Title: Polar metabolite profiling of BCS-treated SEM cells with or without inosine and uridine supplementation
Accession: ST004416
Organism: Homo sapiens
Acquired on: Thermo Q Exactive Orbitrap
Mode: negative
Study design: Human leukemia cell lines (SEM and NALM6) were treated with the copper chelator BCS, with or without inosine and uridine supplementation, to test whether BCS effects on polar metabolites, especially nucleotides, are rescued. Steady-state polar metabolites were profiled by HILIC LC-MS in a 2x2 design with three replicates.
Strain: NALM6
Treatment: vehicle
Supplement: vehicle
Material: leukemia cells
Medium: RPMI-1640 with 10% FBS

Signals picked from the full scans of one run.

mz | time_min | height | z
186.042 | 12.74 | 3.9e4 | -
492.872 | 12.74 | 3.7e4 | -
425.003 | 12.74 | 3.7e4 | -
237.004 | 12.74 | 3.3e4 | -
145.019 | 12.74 | 2.7e4 | -
285.025 | 12.76 | 2.4e5 | -
140.984 | 12.76 | 2.4e5 | -
185.010 | 12.76 | 1.9e5 | -
73.029 | 12.76 | 1.4e5 | -
78.959 | 12.76 | 7.7e4 | -
197.997 | 12.76 | 7.2e4 | -
243.015 | 12.76 | 5.7e4 | -
458.907 | 12.76 | 5.4e4 | -
377.036 | 12.76 | 4.7e4 | -
279.036 | 12.76 | 4.6e4 | -
318.047 | 12.76 | 4.0e4 | -
127.053 | 12.76 | 3.0e4 | -
188.970 | 12.78 | 1.4e5 | -
235.010 | 12.78 | 6.2e4 | -
241.036 | 12.78 | 5.7e4 | -
144.981 | 12.78 | 5.1e4 | -
334.998 | 12.78 | 4.9e4 | -
205.036 | 12.78 | 4.5e4 | -
277.020 | 12.78 | 3.9e4 | -
188.940 | 12.78 | 3.7e4 | -
415.052 | 12.78 | 3.6e4 | -
124.989 | 12.80 | 5.0e5 | -
591.084 | 12.80 | 1.0e5 | -
144.003 | 12.80 | 6.5e4 | -
145.973 | 12.80 | 5.4e4 | -
288.950 | 12.80 | 4.8e4 | -
317.052 | 12.80 | 4.6e4 | -
157.052 | 12.80 | 3.7e4 | -
113.037 | 12.80 | 3.6e4 | -
113.001 | 12.82 | 6.9e4 | -
371.975 | 12.82 | 5.2e4 | -
307.031 | 12.84 | 4.1e5 | 1
113.979 | 12.84 | 1.6e5 | -
101.061 | 12.84 | 7.4e4 | -
351.021 | 12.84 | 4.8e4 | -
490.874 | 12.84 | 4.2e4 | -
323.062 | 12.84 | 4.1e4 | -
375.057 | 12.84 | 2.9e4 | -
143.977 | 12.86 | 1.0e6 | -
175.034 | 12.86 | 6.4e4 | -
255.015 | 12.86 | 6.1e4 | -
162.961 | 12.86 | 5.1e4 | -
235.046 | 12.86 | 3.3e4 | -
178.035 | 12.86 | 2.8e4 | -
189.963 | 12.88 | 1.1e5 | -
150.021 | 12.88 | 5.3e4 | -
175.019 | 12.88 | 4.7e4 | -
398.017 | 12.88 | 4.1e4 | -
119.036 | 12.88 | 3.8e4 | -
135.021 | 12.88 | 3.8e4 | -
151.052 | 12.88 | 3.7e4 | -
246.953 | 12.90 | 5.4e4 | -
146.995 | 12.90 | 4.4e4 | -
659.092 | 12.90 | 4.0e4 | -
116.961 | 12.90 | 3.4e4 | -
329.855 | 12.90 | 3.2e4 | -
127.000 | 12.92 | 4.9e4 | -
214.000 | 12.92 | 4.5e4 | -
244.987 | 12.92 | 3.5e4 | -
99.009 | 12.94 | 7.7e5 | -
365.036 | 12.94 | 2.3e5 | -
292.978 | 12.94 | 2.2e5 | -
72.993 | 12.94 | 1.7e5 | -
389.017 | 12.94 | 1.3e5 | -
327.857 | 12.94 | 5.1e4 | -
164.036 | 12.94 | 5.0e4 | -
236.106 | 12.94 | 4.6e4 | -
100.004 | 12.94 | 3.6e4 | -
130.016 | 12.94 | 3.2e4 | -
96.985 | 12.94 | 3.1e4 | -
212.003 | 12.94 | 3.0e4 | -
145.016 | 12.96 | 1.6e6 | 1
80.965 | 12.96 | 8.7e5 | -
87.009 | 12.96 | 5.4e5 | -
161.010 | 12.96 | 5.4e5 | -
367.052 | 12.96 | 5.3e5 | 1
370.955 | 12.96 | 2.5e5 | -
125.997 | 12.96 | 5.6e4 | -
491.048 | 12.96 | 5.5e4 | -
448.932 | 12.96 | 5.1e4 | -
372.026 | 12.96 | 4.6e4 | -
172.971 | 12.96 | 4.3e4 | -
299.880 | 12.96 | 3.3e4 | -
373.022 | 12.98 | 1.4e5 | -
584.977 | 12.98 | 7.2e4 | -
204.016 | 12.98 | 4.3e4 | -
136.966 | 12.98 | 4.0e4 | -
146.026 | 12.98 | 3.2e4 | -
369.959 | 13.00 | 6.2e4 | -
328.925 | 13.00 | 5.0e4 | -
166.052 | 13.00 | 3.0e4 | -
154.019 | 13.02 | 2.9e4 | -
520.062 | 13.04 | 8.4e4 | -
522.062 | 13.04 | 7.0e4 | -
291.982 | 13.04 | 5.7e4 | -
288.975 | 13.04 | 5.5e4 | -
119.036 | 13.04 | 4.7e4 | -
110.026 | 13.06 | 7.8e5 | -
319.031 | 13.06 | 4.8e5 | 1
210.992 | 13.06 | 8.4e4 | -
175.018 | 13.06 | 7.4e4 | -
429.058 | 13.06 | 5.3e4 | -
135.972 | 13.06 | 5.1e4 | -
686.102 | 13.06 | 5.1e4 | -
116.008 | 13.06 | 4.4e4 | -
200.009 | 13.06 | 3.9e4 | -
567.066 | 13.08 | 7.6e4 | -
441.015 | 13.08 | 7.5e4 | -
175.033 | 13.08 | 6.1e4 | -
541.085 | 13.08 | 4.1e4 | -
521.059 | 13.10 | 3.7e5 | -
716.037 | 13.10 | 1.3e5 | 1
461.993 | 13.10 | 9.7e4 | -
323.071 | 13.10 | 9.5e4 | -
343.031 | 13.10 | 6.7e4 | -
595.993 | 13.10 | 6.7e4 | -
707.078 | 13.10 | 6.6e4 | -
243.051 | 13.10 | 5.6e4 | -
211.019 | 13.10 | 3.4e4 | -
593.977 | 13.10 | 3.4e4 | -
342.044 | 13.12 | 1.1e6 | 1
418.030 | 13.12 | 8.9e5 | 1
345.058 | 13.12 | 5.9e5 | 1
663.116 | 13.12 | 4.7e5 | 1
641.133 | 13.12 | 2.6e5 | 1
146.047 | 13.12 | 2.4e5 | -
364.026 | 13.12 | 2.3e5 | -
685.100 | 13.12 | 2.0e5 | -
128.529 | 13.12 | 1.6e5 | -
523.075 | 13.12 | 1.0e5 | -
423.040 | 13.12 | 8.7e4 | -
137.534 | 13.12 | 7.0e4 | -
557.082 | 13.12 | 6.7e4 | -
761.085 | 13.12 | 6.5e4 | -
467.067 | 13.12 | 6.2e4 | -
80.017 | 13.12 | 6.0e4 | -
679.090 | 13.12 | 5.7e4 | -
127.042 | 13.12 | 4.0e4 | -
184.026 | 13.12 | 4.0e4 | -
237.004 | 13.12 | 3.9e4 | -
129.021 | 13.14 | 1.8e6 | -
216.052 | 13.14 | 9.2e5 | 1
87.009 | 13.14 | 4.6e5 | -
424.036 | 13.14 | 3.1e5 | -
277.943 | 13.14 | 2.8e5 | -
284.041 | 13.14 | 2.6e5 | -
440.011 | 13.14 | 2.5e5 | -
172.063 | 13.14 | 2.4e5 | -
479.068 | 13.14 | 1.7e5 | -
425.038 | 13.14 | 1.5e5 | -
537.053 | 13.14 | 1.3e5 | -
358.018 | 13.14 | 9.1e4 | -
783.067 | 13.14 | 7.1e4 | -
501.017 | 13.14 | 6.6e4 | -
386.008 | 13.14 | 6.4e4 | -
140.000 | 13.14 | 6.0e4 | -
586.993 | 13.14 | 5.4e4 | -
201.041 | 13.14 | 4.6e4 | -
110.026 | 13.16 | 8.6e5 | 1
159.529 | 13.16 | 7.8e5 | 2
373.041 | 13.16 | 2.7e5 | 1
502.013 | 13.16 | 2.1e5 | 1
321.047 | 13.16 | 1.9e5 | -
328.048 | 13.16 | 1.3e5 | -
196.062 | 13.16 | 1.2e5 | -
209.010 | 13.16 | 8.8e4 | -
790.941 | 13.16 | 7.8e4 | -
520.076 | 13.16 | 7.3e4 | -
380.029 | 13.16 | 6.5e4 | -
261.062 | 13.16 | 5.5e4 | -
549.054 | 13.16 | 5.2e4 | -
263.475 | 13.16 | 5.0e4 | -
391.052 | 13.16 | 4.4e4 | -
555.066 | 13.16 | 4.4e4 | -
259.977 | 13.16 | 4.2e4 | -
245.039 | 13.16 | 3.7e4 | -
80.965 | 13.18 | 8.8e5 | -
419.047 | 13.18 | 5.7e5 | 1
151.982 | 13.18 | 1.1e5 | -
505.064 | 13.18 | 1.0e5 | -
335.062 | 13.18 | 8.0e4 | -
344.050 | 13.18 | 7.8e4 | -
715.945 | 13.18 | 7.6e4 | -
277.020 | 13.18 | 6.3e4 | -
199.026 | 13.18 | 5.8e4 | -
334.998 | 13.18 | 5.3e4 | -
236.998 | 13.18 | 4.7e4 | -
215.014 | 13.18 | 3.6e4 | -
537.979 | 13.18 | 3.4e4 | -
539.069 | 13.20 | 1.4e5 | -
635.093 | 13.20 | 1.1e5 | -
381.031 | 13.20 | 7.0e4 | -
364.015 | 13.20 | 4.8e4 | -
353.037 | 13.20 | 4.7e4 | -
217.977 | 13.20 | 4.1e4 | -
